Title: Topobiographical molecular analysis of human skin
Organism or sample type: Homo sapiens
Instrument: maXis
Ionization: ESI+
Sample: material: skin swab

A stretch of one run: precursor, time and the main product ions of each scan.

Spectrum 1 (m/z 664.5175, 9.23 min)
115.1119 92
117.0915 80
134.1148 26
173.1540 138
182.0906 26
192.9404 27
214.1598 26
243.1723 40
290.2657 29
337.1082 37
407.7768 28
446.3007 27
495.8297 34
655.9932 136
656.4947 101
657.0048 62
657.5010 65
658.4704 29
661.4454 26
662.1697 51
662.4582 26
664.5112 999

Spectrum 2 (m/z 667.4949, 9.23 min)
115.1100 167
117.0919 90
159.1380 88
173.1531 144
243.1785 94
251.1928 66
264.1360 54
298.7440 90
331.2095 60
337.1045 66
365.1460 81
605.7245 56
656.0056 86
656.4954 184
657.0013 180
657.5112 54
658.4678 75
658.9775 81
664.5110 995
665.0098 999
665.5133 572
667.4910 853

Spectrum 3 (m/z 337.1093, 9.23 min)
129.9865 50
150.0066 40
165.9182 40
184.8941 48
268.0146 50
335.1324 46
337.1043 999

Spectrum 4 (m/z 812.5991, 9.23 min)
115.1124 209
117.0881 81
173.1561 245
174.1584 66
175.1292 88
231.1934 317
233.1775 103
311.2150 108
417.8145 64
446.7082 59
537.7040 61
760.0806 64
792.0198 61
801.6003 79
804.0984 69
808.6290 61
809.6134 883
809.8799 79
810.1169 999
810.5245 96
810.6176 788
812.5877 530

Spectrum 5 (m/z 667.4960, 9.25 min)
115.1127 114
117.0898 85
173.1539 214
175.1342 55
231.1967 54
233.1758 54
269.7190 125
272.2015 50
298.7405 50
371.2386 49
405.3211 52
429.2880 56
656.0003 164
656.4938 146
656.9968 74
657.5052 49
658.4742 74
658.9668 62
664.5096 891
665.0142 931
665.5128 680
667.4902 999

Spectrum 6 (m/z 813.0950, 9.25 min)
99.0976 59
115.1124 154
117.0900 89
173.1521 157
175.1299 84
231.1935 73
243.1782 54
270.2289 59
335.1247 54
507.3838 59
661.4598 59
669.9700 84
679.4464 59
801.0929 84
809.1122 73
809.6148 999
809.8243 75
810.1149 724
810.4877 68
810.6117 484
811.1182 257
813.0969 472

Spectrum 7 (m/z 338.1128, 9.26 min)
133.0897 768
147.1252 999
233.1183 807
270.8600 845

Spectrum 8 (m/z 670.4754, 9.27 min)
115.1106 32
173.1517 90
231.1937 38
243.1757 49
272.2026 33
272.6989 28
301.2231 29
330.2318 36
371.2468 27
429.2791 34
446.8507 33
658.4745 31
658.9712 80
659.4749 39
666.9874 679
667.3505 30
667.4910 999
667.5648 53
667.6823 28
667.9904 482
668.4910 208
670.4656 258

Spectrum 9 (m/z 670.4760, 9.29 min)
115.1108 44
173.1542 53
214.1553 34
231.1953 67
233.1720 28
234.1747 26
311.2164 32
389.2433 22
429.2826 51
448.2939 23
658.4738 36
659.4753 38
659.9670 25
666.4438 24
666.4989 38
666.5294 24
666.9883 664
667.4107 34
667.4904 999
667.9929 584
668.4918 189
670.4682 338

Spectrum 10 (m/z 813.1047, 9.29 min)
115.1127 86
116.1134 58
117.0919 106
173.0361 43
173.1542 150
175.1320 56
231.1943 37
232.1949 61
233.1743 95
234.1844 58
255.1534 36
299.7242 45
338.1273 37
365.1383 52
801.6087 64
802.1190 43
809.6185 431
810.1166 999
810.6221 330
811.1193 207
811.5242 54
813.0964 425

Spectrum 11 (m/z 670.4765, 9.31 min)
115.1114 41
173.1535 75
214.1581 26
231.1944 30
233.1731 31
243.1750 30
272.1972 22
289.2343 38
301.2210 31
313.1985 25
369.2624 40
429.2821 23
621.4174 23
658.4800 28
658.9789 45
659.9761 22
666.2562 23
666.9877 859
667.4908 999
667.9933 648
668.4958 149
670.4684 260

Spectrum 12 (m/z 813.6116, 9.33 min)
115.1152 101
117.0903 96
173.1551 228
231.1994 171
243.1767 72
272.1953 119
323.7766 70
367.3207 67
429.2826 75
570.9495 67
679.4529 78
796.5288 91
801.6198 85
809.6171 225
810.1199 854
810.6164 691
810.9206 70
811.1147 233
811.6207 205
811.8380 72
812.0955 999
813.6010 282

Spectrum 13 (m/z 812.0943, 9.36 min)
115.1117 72
117.0902 119
173.1550 199
175.1340 63
231.1924 37
233.1795 38
337.1035 31
369.2571 32
371.2382 38
386.7997 24
387.2673 27
415.8543 25
532.9113 24
561.4003 24
801.1105 40
801.6125 69
807.0131 24
809.1136 32
809.6158 921
810.1182 999
810.2979 27
812.0927 575

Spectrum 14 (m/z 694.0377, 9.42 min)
115.0733 102
115.1114 153
117.0934 213
129.9751 97
157.1238 102
173.1502 176
174.1859 102
244.1745 111
280.2691 106
357.8859 102
365.1378 208
369.1743 111
386.3105 97
397.3017 143
414.0270 97
448.2933 102
472.8766 111
685.5092 153
686.5211 162
687.7429 106
692.5301 130
694.0335 999

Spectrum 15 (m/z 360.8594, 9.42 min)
105.0329 498
106.0385 108
107.9674 148
163.0760 999
164.0810 42
190.9030 45
192.9427 69
226.9525 34
277.9229 50
278.8961 58
284.1836 53
295.9311 61
324.8071 50
343.1555 198
344.1589 63
359.2563 50

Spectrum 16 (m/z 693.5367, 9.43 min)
98.0238 28
115.0786 25
115.1079 42
116.1200 28
117.0920 39
173.1521 74
231.1885 38
234.1849 26
243.1733 28
252.8778 27
289.2464 38
291.2267 26
311.2214 28
337.0964 40
365.1358 61
418.3137 27
522.7468 26
685.0192 77
685.5214 73
686.0052 36
691.4969 35
693.5306 999

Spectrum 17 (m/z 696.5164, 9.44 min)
115.1101 121
117.0894 100
173.1529 209
175.1343 65
231.1991 61
233.1768 69
244.1494 48
270.2186 48
309.2778 81
328.7783 58
356.7769 54
422.8027 54
429.2944 65
485.3570 63
685.0189 158
685.5210 161
686.5303 54
686.6060 50
693.5316 999
694.0309 732
694.5316 522
696.5144 517

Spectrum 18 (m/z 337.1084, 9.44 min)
165.9261 53
199.0307 45
337.1035 999

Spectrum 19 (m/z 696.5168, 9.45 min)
115.0770 31
115.1103 104
117.0927 162
173.1529 169
174.1554 88
175.1317 57
231.1958 44
233.1740 61
289.2405 39
291.2124 36
298.7399 87
302.2212 33
463.3684 33
685.0380 88
685.5152 87
686.0315 36
687.9991 35
693.5308 999
694.0326 975
694.3682 33
694.5351 397
696.5101 629

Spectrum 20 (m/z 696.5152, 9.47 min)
115.1109 101
117.0910 43
173.1537 119
174.1564 24
175.1319 49
231.1927 55
233.1779 39
234.1773 24
269.7209 80
289.2397 30
369.2570 28
487.3190 29
685.0215 59
685.5156 65
686.0264 37
686.5304 35
687.4831 57
688.4891 25
693.5327 999
694.0327 904
694.5339 359
696.5128 653

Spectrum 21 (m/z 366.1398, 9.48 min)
141.1181 58
158.9710 61
162.0515 70
243.1028 89
325.1408 58
366.1406 999

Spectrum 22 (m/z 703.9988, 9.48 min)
117.0924 127
157.1214 86
249.1519 90
269.7262 123
281.1821 86
298.7337 111
331.2023 90
339.7781 90
365.1351 999
366.1797 90
369.7908 94
411.3780 90
442.1230 98
479.7502 90
581.3716 86
607.4015 98
675.3956 86
697.8223 94
700.0165 102
700.8560 106
702.1672 106
704.0040 279

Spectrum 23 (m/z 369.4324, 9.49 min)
190.9002 211
199.9210 266
282.9482 233
283.2726 233
324.3287 166
325.3350 211
327.0798 255
367.1516 422
369.4276 999

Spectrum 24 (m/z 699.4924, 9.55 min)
115.1122 43
173.1519 111
214.1566 40
231.1939 46
311.2136 33
365.1378 25
429.2894 26
475.8423 21
487.3230 27
561.3984 53
617.4181 24
687.4977 37
687.5305 30
687.9954 45
688.4877 26
695.5407 30
696.0092 759
696.5116 999
697.0114 662
697.4111 31
697.5144 206
699.4930 243

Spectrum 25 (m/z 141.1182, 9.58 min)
99.0699 184
112.0637 213
112.0879 999
113.0924 389
114.0869 147

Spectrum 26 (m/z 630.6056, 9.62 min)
111.1166 82
133.0862 82
158.9559 86
205.1071 156
212.1830 82
225.8991 86
226.9500 94
243.9355 90
255.2361 209
283.2634 999
284.2703 123
297.2737 102
297.3111 90
309.2923 94
311.2927 86
313.2947 98
328.9230 106
496.3166 86
613.5718 262
614.5708 131
628.5059 90
630.5989 143

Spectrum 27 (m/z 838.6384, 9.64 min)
101.0667 134
115.0766 152
115.1109 129
117.0901 333
123.9362 129
157.1267 123
173.1547 660
197.1143 117
231.1935 117
233.1746 210
242.9243 146
250.8998 129
255.1565 210
260.9306 129
298.7336 134
321.1272 134
447.2798 146
467.8107 129
672.6254 158
725.4799 175
836.1200 123
838.6369 999

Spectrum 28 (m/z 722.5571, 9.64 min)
107.9655 87
115.1108 122
115.1257 87
131.0700 83
157.1015 103
173.1523 162
177.0923 83
231.1938 134
289.2425 150
290.2453 118
311.2205 99
382.3196 99
385.7834 87
467.3206 87
553.8438 126
701.5507 87
714.0455 91
714.5648 134
718.1833 87
719.8734 154
720.2128 324
722.5515 999

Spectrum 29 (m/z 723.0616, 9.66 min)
117.0909 69
173.1539 139
175.1351 77
231.1929 96
233.1769 68
307.7309 46
429.2826 46
606.9083 50
714.0267 178
714.5446 194
714.8774 73
716.4761 55
717.0266 55
717.8574 53
719.8866 126
720.2192 123
720.5514 114
720.8918 59
721.2203 48
721.3183 89
721.5363 126
723.0563 999

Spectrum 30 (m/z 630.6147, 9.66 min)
124.9384 61
133.0965 58
173.0175 70
255.2271 131
256.2322 58
257.9393 58
264.2616 61
277.8643 70
283.2633 999
284.2654 284
285.2752 61
292.3079 64
293.8974 98
355.0666 70
357.3405 76
365.1359 61
371.0980 70
398.2729 92
399.2099 64
613.5830 174
614.5776 95
630.6103 104

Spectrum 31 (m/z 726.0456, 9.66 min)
115.1151 110
118.0925 79
173.1519 184
174.1484 55
234.1728 83
269.7126 162
301.2090 57
343.9091 61
356.7756 64
683.9259 64
714.0421 103
714.5378 75
715.0460 118
716.5076 81
720.5499 61
722.3306 75
722.5483 793
723.0516 999
723.1808 96
723.5509 359
724.0557 315
724.5341 83

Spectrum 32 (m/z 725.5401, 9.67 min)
115.1124 44
117.0896 72
173.1529 148
175.1309 74
214.1519 43
231.1968 33
232.1963 28
233.1760 74
269.7272 40
337.1000 62
387.2695 28
429.2797 55
714.0316 67
714.5398 43
717.0237 41
717.5053 36
722.0329 51
722.2135 31
722.5520 999
723.0529 948
723.4501 42
723.5545 380

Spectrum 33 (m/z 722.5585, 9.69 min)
101.0954 16
115.0718 15
115.1109 57
117.0893 45
173.1548 63
174.1542 31
175.1329 16
231.1960 42
233.1754 20
269.7133 26
289.2385 18
298.7428 28
347.2878 17
371.2392 17
714.0341 63
714.5406 46
717.0148 17
717.5172 17
719.8917 16
720.2122 17
722.5529 999

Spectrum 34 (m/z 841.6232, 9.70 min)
108.0860 72
115.1118 124
117.0905 184
141.1155 63
147.1058 66
159.1362 72
173.1553 147
185.1314 78
231.1947 109
272.2228 78
284.8071 75
290.2245 66
298.7299 66
301.2194 78
337.1011 83
387.2799 81
414.8241 69
744.4240 69
838.5376 72
838.6354 898
839.1348 999
839.6362 803

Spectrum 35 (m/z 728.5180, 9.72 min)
115.1100 50
173.1533 65
174.1570 34
210.0566 35
214.1531 29
231.1914 37
272.1966 42
337.1060 42
371.2356 37
430.2801 41
487.3106 37
602.4280 36
716.5035 51
717.0224 38
719.5720 34
724.5401 31
725.0302 572
725.5297 999
725.7789 50
726.0295 694
726.5337 309
728.5102 200

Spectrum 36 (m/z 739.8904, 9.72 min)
115.0706 140
117.0885 274
173.1533 999
185.1372 207
214.1537 140
233.1733 256
233.1972 140
268.9590 140
269.2623 164
337.1091 183
405.3176 171
423.8256 140
429.2829 274
454.3414 152
554.7043 146
724.7991 158
735.8762 274
736.4573 201
736.5849 396
737.0734 378
737.5647 493
739.8964 700

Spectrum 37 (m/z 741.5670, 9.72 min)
115.1134 147
117.0911 136
173.1540 243
175.1336 133
231.1926 136
233.1742 280
270.2223 114
298.7333 151
299.2398 100
337.1002 129
371.2379 118
463.3700 111
733.5577 96
733.8781 96
734.2209 147
735.2081 159
737.5106 162
739.0413 151
739.2286 604
739.5641 999
739.8984 464
740.0546 177

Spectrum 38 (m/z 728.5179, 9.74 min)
115.1109 33
117.0922 35
159.1389 24
173.1532 89
233.1808 45
241.2061 24
244.1869 23
289.2332 30
337.0967 25
369.2546 29
485.3474 29
487.3267 27
543.3797 40
717.0123 37
717.5151 51
725.0291 633
725.4487 34
725.5328 999
725.6663 25
726.0339 509
726.5340 205
728.5125 285

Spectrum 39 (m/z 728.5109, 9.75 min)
115.1114 98
117.0915 24
173.1514 52
175.1318 29
214.1586 29
231.1939 46
243.1781 29
272.1941 33
289.2399 24
311.2195 30
388.2859 29
487.3280 29
563.3728 31
679.4758 27
717.5146 48
724.5527 37
725.0295 905
725.5308 999
725.9605 29
726.0321 689
726.5347 169
728.5117 258

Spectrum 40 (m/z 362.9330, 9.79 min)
105.0339 463
158.9666 379
163.0752 999
164.0780 294
192.9478 210
213.0524 273
226.9502 189
295.0951 221

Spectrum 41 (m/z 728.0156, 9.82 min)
115.1124 79
173.1563 87
214.1566 34
233.1820 50
233.9143 34
243.1741 76
247.1940 36
249.2143 56
337.1028 44
352.8026 36
368.2707 36
429.2842 47
563.8918 34
590.7659 36
717.0336 41
724.0637 37
724.8616 44
725.0302 760
725.2287 37
725.5315 999
726.0292 313
728.0092 212

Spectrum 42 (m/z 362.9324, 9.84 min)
105.0335 400
106.0381 316
107.9630 333
134.8801 316
158.9620 882
163.0743 999
164.0825 333
197.9748 333
226.9513 599
243.1025 266

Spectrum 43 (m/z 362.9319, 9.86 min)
105.0331 293
107.9692 151
122.9023 174
152.9082 198
158.9665 999
163.0762 611
164.0787 547
191.9288 166
210.9739 159
226.9493 270
243.0904 135
299.1182 166
331.9077 182
345.1529 159
